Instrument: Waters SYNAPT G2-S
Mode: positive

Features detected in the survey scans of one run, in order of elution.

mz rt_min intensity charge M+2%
226.107 0.98 8.6e2 - -
249.134 0.98 8.0e2 - -
486.501 0.98 7.1e2 1 -
101.008 0.98 5.0e2 - -
207.149 0.98 4.3e2 - -
143.073 0.98 4.0e2 - -
240.268 1.00 1.1e3 - -
225.006 1.00 1.0e3 - -
710.204 1.00 5.4e2 - -
135.092 1.00 5.0e2 - -
284.148 1.00 4.6e2 - -
149.060 1.01 5.0e2 - -
180.066 1.01 4.2e2 - -
137.070 1.01 4.2e2 - -
133.064 1.03 1.1e3 - -
185.092 1.03 9.7e2 - -
758.222 1.03 7.5e2 - -
685.201 1.03 6.9e2 - -
210.186 1.03 4.4e2 - -
163.086 1.07 1.4e3 - -
684.200 1.07 9.5e2 - -
209.092 1.07 7.8e2 - -
164.143 1.07 5.9e2 - -
142.035 1.07 5.2e2 - -
230.119 1.07 4.6e2 - -
164.081 1.07 4.3e2 - -
268.300 1.07 4.0e2 - -
151.123 1.08 2.0e3 - -
141.102 1.08 7.9e2 - -
244.028 1.08 6.3e2 - -
362.369 1.08 5.4e2 - -
369.114 1.08 5.4e2 - -
271.095 1.11 7.7e2 - -
299.128 1.11 6.7e2 - -
256.101 1.11 5.9e2 - -
310.078 1.11 4.6e2 - -
121.076 1.11 4.2e2 - -
243.065 1.13 1.3e3 - -
309.146 1.13 1.3e3 - -
251.102 1.13 1.1e3 - -
132.052 1.13 8.3e2 - -
265.079 1.13 7.7e2 - -
125.047 1.15 1.6e3 - -
149.071 1.15 1.3e3 - -
200.164 1.15 1.1e3 - -
113.071 1.16 1.8e3 - -
280.152 1.16 1.4e3 - -
146.071 1.16 1.4e3 - -
142.097 1.16 1.2e3 - -
196.096 1.16 1.2e3 - -
209.165 1.16 1.1e3 - -
365.156 1.16 9.4e2 - -
194.154 1.16 8.4e2 - -
106.065 1.16 8.3e2 - -
260.126 1.16 8.3e2 - -
345.167 1.16 7.4e2 - -
371.145 1.16 6.5e2 - -
251.125 1.16 5.2e2 - -
429.187 1.16 4.3e2 - -
230.079 1.18 2.0e3 - -
329.193 1.18 1.8e3 - -
433.124 1.18 1.8e3 1 -
317.039 1.18 1.6e3 - -
181.108 1.18 1.6e3 - -
152.070 1.18 1.5e3 - -
294.109 1.18 1.3e3 - -
251.162 1.18 1.3e3 - -
253.060 1.18 1.1e3 - -
269.045 1.18 1.1e3 - -
403.135 1.18 1.0e3 - -
273.083 1.18 1.0e3 - -
419.147 1.18 1.0e3 - -
355.172 1.18 1.0e3 - -
324.087 1.18 9.7e2 - -
357.151 1.18 9.6e2 - -
396.237 1.18 9.4e2 - -
197.092 1.18 9.2e2 - -
323.109 1.18 8.5e2 - -
351.104 1.18 7.8e2 - -
273.059 1.18 7.7e2 - -
206.081 1.18 7.7e2 - -
424.156 1.18 7.6e2 - -
250.045 1.18 7.1e2 - -
323.085 1.18 7.0e2 - -
309.111 1.18 6.8e2 - -
296.125 1.18 6.3e2 - -
231.081 1.18 6.0e2 - -
289.059 1.18 6.0e2 - -
313.174 1.18 5.8e2 - -
331.172 1.18 5.7e2 - -
282.109 1.18 5.4e2 - -
314.135 1.18 5.3e2 - -
439.116 1.18 5.1e2 - -
415.171 1.18 5.0e2 - -
413.214 1.18 4.9e2 - -
192.138 1.18 4.9e2 - -
110.071 1.18 4.8e2 - -
341.138 1.18 4.6e2 - -
353.119 1.18 4.1e2 - -
425.156 1.20 2.1e3 1 -
